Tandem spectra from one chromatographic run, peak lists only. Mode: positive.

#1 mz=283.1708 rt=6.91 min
94.0860	2
107.0509	100
108.0535	6
119.0842	5
121.0666	3
132.0580	3
133.0655	27
134.0691	5
146.0438	2
147.0328	2
147.0812	20
148.0855	3
159.0802	3
175.1150	3
176.1126	3
189.1285	4
189.1590	3
195.0738	2
217.0561	2

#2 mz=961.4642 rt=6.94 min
155.0731	18
177.0555	100
178.0614	20
259.0965	17
367.1705	17
411.1602	41
412.1574	25
492.2590	15
499.2293	19
534.2464	19
536.2392	42
537.2491	18
543.2219	20
624.3051	31
625.3154	24
650.3222	25
668.2968	26
686.3104	25
687.3223	21
691.2852	22
693.2740	23
785.4157	29
818.3672	77
819.3753	68
943.4686	20
944.4787	16
959.4360	18
961.4631	77

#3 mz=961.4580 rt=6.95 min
177.0550	100
367.1609	13
383.1690	18
411.1591	75
499.2289	13
510.2547	13
518.2397	16
526.1870	21
534.2276	12
536.2367	31
543.2167	28
560.2727	20
624.3049	19
625.3172	19
642.3207	23
668.2999	25
686.3101	20
687.3143	14
691.2656	25
692.2804	20
785.4166	19
786.4125	15
818.3674	66
818.4382	13
819.3691	44
943.4268	13
959.4608	21
961.4595	36

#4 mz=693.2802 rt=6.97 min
66.9287	13
133.0869	13
144.0806	11
146.0538	11
149.0667	11
171.1128	11
177.0565	12
181.0543	12
202.0853	100
203.0853	21
325.1534	46
326.1575	21
327.1689	12
327.2400	14
339.1203	11
353.1280	13
354.1073	13
391.1124	42
392.1157	25
393.1171	11
393.1479	11
394.1274	15
431.6823	12
437.1070	12
473.2557	12
494.5888	11
504.7639	12
575.2514	11

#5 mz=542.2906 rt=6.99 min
92.9729	8
102.0680	7
137.1001	10
143.0660	8
144.0778	8
162.0252	9
162.1133	100
163.1147	35
166.0518	12
166.0877	13
177.0571	9
229.1377	7
236.0686	8
243.1049	7
288.8460	7
289.1452	8
319.1352	9
319.1751	9
339.1765	8
365.6913	8
367.2172	10
375.2098	7
381.1866	7
385.2211	8
392.2343	7
443.0987	8
483.2221	10
486.1858	8

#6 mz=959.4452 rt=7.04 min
177.0553	100
178.0556	20
365.1516	16
383.1559	22
435.2372	15
492.2449	18
509.2461	18
509.3024	17
515.2177	19
534.2205	17
542.1955	14
559.2096	16
560.2086	19
560.2830	14
624.3005	20
625.3137	29
685.3112	23
686.3033	19
687.2862	15
691.2654	96
692.2711	49
783.4056	14
816.3472	33
817.3525	36
818.3624	37
819.3708	36
834.3268	18
959.4492	49

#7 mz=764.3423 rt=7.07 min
96.9493	9
131.0701	14
132.0802	12
163.1345	9
175.0800	9
177.0562	14
205.0976	10
221.1297	12
225.0688	19
251.0794	42
269.0930	100
286.1156	10
297.1295	12
388.1601	17
389.1756	16
391.1151	23
392.1184	24
393.1197	12
398.1533	14
403.1689	9
416.1634	17
417.1623	17
456.1740	15
461.1836	10
483.1761	11
492.6634	11
515.2205	12
612.2026	9

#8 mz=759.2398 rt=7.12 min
120.0825	3
131.1498	4
137.0622	4
155.0728	5
161.0620	5
165.1056	3
177.0515	12
188.0822	4
257.1116	4
272.1395	3
292.1698	3
341.2433	3
356.1266	3
371.1705	4
391.1175	100
391.2406	3
392.1192	26
393.1302	6
394.1379	6
397.1610	4
410.3975	3
415.1751	3
468.9030	4
574.3035	3
583.8798	3
586.6882	3
649.2958	3
719.7728	3

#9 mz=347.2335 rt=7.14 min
52.9187	14
119.0834	17
123.0596	17
130.0687	21
131.0838	23
136.0630	17
145.0237	14
145.0541	20
149.0728	40
152.1073	14
159.0680	17
175.0865	73
176.0914	27
177.0551	15
178.0487	12
192.0685	30
199.1152	16
204.1006	13
218.0797	41
221.0924	19
231.0998	23
232.0999	16
255.1709	14
256.2652	16
287.2105	16
287.2537	17
330.2119	14
347.2318	100

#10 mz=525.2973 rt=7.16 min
107.0623	17
108.0535	15
121.0649	16
129.0684	19
132.0893	15
147.1147	14
170.0847	14
177.0537	25
193.1121	14
214.1475	18
231.1621	18
245.1330	16
248.1707	16
281.2249	15
309.0099	16
312.1594	15
368.1892	17
368.2274	15
377.2401	37
378.2028	33
378.2415	15
378.2926	20
379.2070	16
380.2152	25
441.2365	32
442.2368	21
465.2655	14
525.2961	100

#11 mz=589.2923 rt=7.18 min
121.0655	55
124.0818	18
147.0825	27
149.0610	24
152.0740	24
164.1098	26
177.0577	37
216.0964	23
221.1427	25
236.1288	18
244.0759	17
254.0860	20
254.1113	24
266.1176	31
279.1387	22
282.1445	100
283.1517	17
292.9481	17
313.1396	17
353.1037	18
380.2284	52
381.2247	18
430.2042	75
431.2014	53
434.2631	19
441.2353	68
442.2445	30
589.2967	69

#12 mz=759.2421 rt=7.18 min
110.0756	4
129.1079	4
130.0631	3
133.0882	4
177.0567	12
187.1084	3
211.0565	3
243.1297	3
271.0975	3
330.2041	3
339.0763	4
372.1295	5
391.1158	100
391.1866	7
392.1215	36
393.1239	8
393.2610	4
437.2008	3
457.9908	4
566.3564	3
568.2753	4
603.1766	5
611.9318	3
614.9202	3
664.3025	3
754.4323	4
756.4921	3
759.2358	3

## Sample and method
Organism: Homo sapiens
Mass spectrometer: maXis
Study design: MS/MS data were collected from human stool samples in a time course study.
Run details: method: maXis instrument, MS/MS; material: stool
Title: Human Stool Study from Human Stool
